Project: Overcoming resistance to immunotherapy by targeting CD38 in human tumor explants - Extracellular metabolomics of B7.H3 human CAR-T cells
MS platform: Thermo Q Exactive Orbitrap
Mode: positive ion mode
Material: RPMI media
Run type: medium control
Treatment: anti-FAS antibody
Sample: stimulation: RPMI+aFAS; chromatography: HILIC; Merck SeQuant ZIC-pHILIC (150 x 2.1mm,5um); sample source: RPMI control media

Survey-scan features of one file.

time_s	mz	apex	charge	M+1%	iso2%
343	112.040	3.4e5	-	-	-
343	314.107	3.4e5	-	-	-
344	124.087	1.6e6	-	-	-
344	194.085	1.2e6	-	-	-
344	163.071	8.7e5	-	-	-
344	151.144	6.0e5	-	-	-
344	285.108	6.0e5	-	-	-
344	308.117	5.0e5	-	-	-
344	202.119	4.6e5	-	-	-
344	128.107	4.6e5	-	-	-
344	101.071	3.3e5	-	-	-
344	125.082	3.2e5	-	-	-
344	168.077	3.2e5	-	-	-
345	213.099	1.5e6	-	-	-
345	184.108	4.8e5	-	-	-
345	249.108	4.1e5	-	-	-
345	147.077	3.6e5	-	-	-
345	158.093	3.2e5	-	-	-
347	286.140	1.5e6	-	-	-
347	217.119	7.3e5	-	-	-
347	259.092	3.1e5	-	-	-
348	526.223	1.2e6	-	-	-
348	168.138	4.3e5	-	-	-
348	220.082	3.3e5	-	-	-
349	112.051	1.6e6	-	-	-
349	160.097	8.5e5	-	-	-
349	203.055	5.4e5	-	-	-
349	142.087	3.6e5	-	-	-
349	172.108	3.3e5	-	-	-
350	86.093	1.1e6	-	-	-
350	265.118	5.4e5	-	-	-
351	106.086	1.4e6	-	-	-
351	123.041	3.6e5	-	-	-
351	237.196	3.4e5	-	-	-
352	193.155	2.7e6	-	-	-
352	350.182	1.8e6	-	-	-
352	132.086	9.9e5	-	-	-
352	158.045	3.3e5	-	-	-
354	132.117	9.9e5	-	-	-
354	86.117	7.9e5	-	-	-
354	527.225	4.6e5	-	-	-
354	371.237	4.0e5	-	-	-
355	118.081	3.2e6	-	-	-
355	304.150	2.6e6	1	12	-
355	132.142	2.2e6	-	-	-
355	118.079	1.6e6	-	-	-
355	195.038	1.2e6	-	-	-
355	132.115	7.4e5	-	-	-
356	80.050	1.0e6	-	-	-
356	82.065	7.8e5	-	-	-
357	118.120	1.1e6	-	-	-
357	329.142	6.8e5	-	-	-
357	70.073	3.2e5	-	-	-
358	132.061	2.3e6	-	-	-
358	118.052	1.6e6	-	-	-
358	223.165	6.9e5	-	-	-
359	176.066	2.1e6	-	-	-
359	87.094	1.1e6	-	-	-
359	217.082	1.0e6	-	-	-
359	416.261	4.8e5	-	-	-
359	97.065	3.1e5	-	-	-
360	118.092	1.7e6	-	-	-
360	176.139	9.6e5	-	-	-
360	132.119	9.2e5	-	-	-
360	358.197	3.4e5	-	-	-
362	132.063	2.2e6	-	-	-
362	115.076	7.5e5	-	-	-
362	177.058	3.2e5	-	-	-
363	119.084	2.7e6	-	-	-
363	132.110	1.5e6	-	-	-
363	510.221	3.6e5	-	-	-
364	132.143	2.2e6	-	-	-
364	132.090	7.9e5	-	-	-
364	132.113	7.9e5	-	-	-
364	288.192	6.0e5	-	-	-
364	236.124	3.8e5	-	-	-
366	156.042	1.1e6	-	-	-
366	118.073	7.7e5	-	-	-
366	291.203	7.4e5	-	-	-
367	257.147	2.0e6	-	-	-
367	128.954	1.2e6	-	-	-
367	181.097	5.4e5	-	-	-
367	233.113	5.3e5	-	-	-
368	140.068	2.5e6	-	-	-
368	225.087	1.1e6	-	-	-
368	248.149	9.3e5	-	-	-
368	276.108	7.7e5	-	-	-
368	171.028	4.9e5	-	-	-
370	188.060	6.0e5	-	-	-
370	217.104	4.4e5	-	-	-
371	277.103	6.0e5	-	-	-
371	322.176	3.3e5	-	-	-
372	337.162	5.6e5	-	-	-
372	228.098	4.2e5	-	-	-
373	173.056	1.7e6	-	-	-
373	90.066	9.7e5	-	-	-
373	188.078	8.6e5	-	-	-
374	205.106	9.3e5	-	-	-
374	115.054	6.2e5	-	-	-
374	189.068	5.8e5	-	-	-
374	188.140	4.4e5	-	-	-
374	74.024	3.6e5	-	-	-
374	123.040	3.4e5	-	-	-
375	206.095	9.3e5	-	-	-
375	377.146	5.9e5	-	-	-
375	239.086	5.8e5	-	-	-
375	205.176	3.5e5	-	-	-
375	223.108	3.4e5	-	-	-
375	252.134	3.1e5	-	-	-
376	143.073	1.3e6	1	16	-
376	151.064	8.9e5	-	-	-
376	322.107	7.8e5	-	-	-
376	133.026	6.6e5	-	-	-
376	249.108	5.2e5	-	-	-
376	150.039	5.0e5	-	-	-
376	150.079	4.4e5	-	-	-
378	132.081	3.1e6	1	13	-
378	409.187	1.5e6	1	29	-
378	153.058	1.4e6	-	-	-
378	227.079	1.3e6	-	-	-
378	130.065	9.6e5	-	-	-
378	150.107	9.5e5	-	-	-
378	117.057	8.0e5	-	-	-
378	150.078	4.5e5	-	-	-
378	237.196	3.2e5	-	-	-
379	150.052	3.1e6	-	-	-
379	151.058	3.1e6	-	-	-
379	208.118	2.2e6	-	-	-
379	150.067	1.5e6	-	-	-
379	243.053	8.0e5	-	-	-
379	174.113	3.7e5	-	-	-
380	170.060	2.3e6	1	16	-
380	87.026	1.9e6	-	-	-
380	160.108	8.1e5	-	-	-
380	150.048	7.9e5	-	-	-
380	160.076	5.9e5	-	-	-
380	157.097	5.3e5	-	-	-
380	273.160	5.1e5	-	-	-
380	150.073	4.7e5	-	-	-
380	307.076	3.2e5	-	-	-
380	392.288	3.1e5	-	-	-
381	120.066	3.2e6	-	-	-
381	112.051	2.8e6	-	-	-
381	249.061	1.8e6	1	14	-
381	150.051	1.5e6	-	-	-
381	213.087	1.4e6	-	-	-
381	188.080	1.4e6	-	-	-
381	134.031	8.1e5	-	-	-
381	100.051	7.3e5	-	-	-
381	140.044	7.0e5	-	-	-
381	150.069	6.9e5	-	-	-
381	142.065	6.6e5	-	-	-
381	150.070	4.9e5	-	-	-
382	142.098	2.5e6	-	-	-
382	151.055	1.4e6	-	-	-
382	214.091	1.1e6	-	-	-
382	205.082	6.2e5	-	-	-
382	183.077	5.9e5	-	-	-
382	107.066	5.4e5	-	-	-
382	74.024	5.1e5	-	-	-
382	185.065	4.5e5	-	-	-
382	175.087	3.4e5	-	-	-
382	188.002	3.2e5	-	-	-
383	184.108	1.7e6	-	-	-
383	282.120	6.8e5	-	-	-
383	105.001	5.3e5	-	-	-
383	85.029	5.3e5	-	-	-
385	155.069	2.0e6	-	-	-
385	115.021	6.6e5	-	-	-
385	189.087	5.8e5	-	-	-
385	241.082	5.7e5	-	-	-
385	236.077	5.1e5	-	-	-
385	196.097	4.6e5	-	-	-
385	157.072	4.4e5	-	-	-
385	142.123	4.1e5	-	-	-
385	135.003	3.8e5	-	-	-
385	187.144	3.7e5	-	-	-
385	107.061	3.1e5	-	-	-
386	167.082	2.7e6	1	10	-
386	109.063	2.5e6	-	-	-
386	150.064	2.3e6	-	-	-
386	138.055	2.2e6	-	-	-
386	194.023	1.0e6	-	-	-
386	105.037	1.0e6	-	-	-
386	203.082	8.2e5	-	-	-
386	133.027	6.9e5	-	-	-
386	213.124	6.1e5	-	-	-
386	217.118	5.8e5	-	-	-
386	195.077	3.8e5	-	-	-
386	74.060	3.5e5	-	-	-
386	153.066	3.3e5	-	-	-
387	150.053	3.1e6	-	-	-
387	172.108	1.0e6	-	-	-
387	218.121	9.5e5	-	-	-
387	133.037	6.2e5	-	-	-
387	388.190	5.2e5	-	-	-
387	177.102	5.2e5	-	-	-
387	135.036	4.9e5	-	-	-
387	291.116	4.7e5	-	-	-
387	75.026	4.0e5	-	-	-
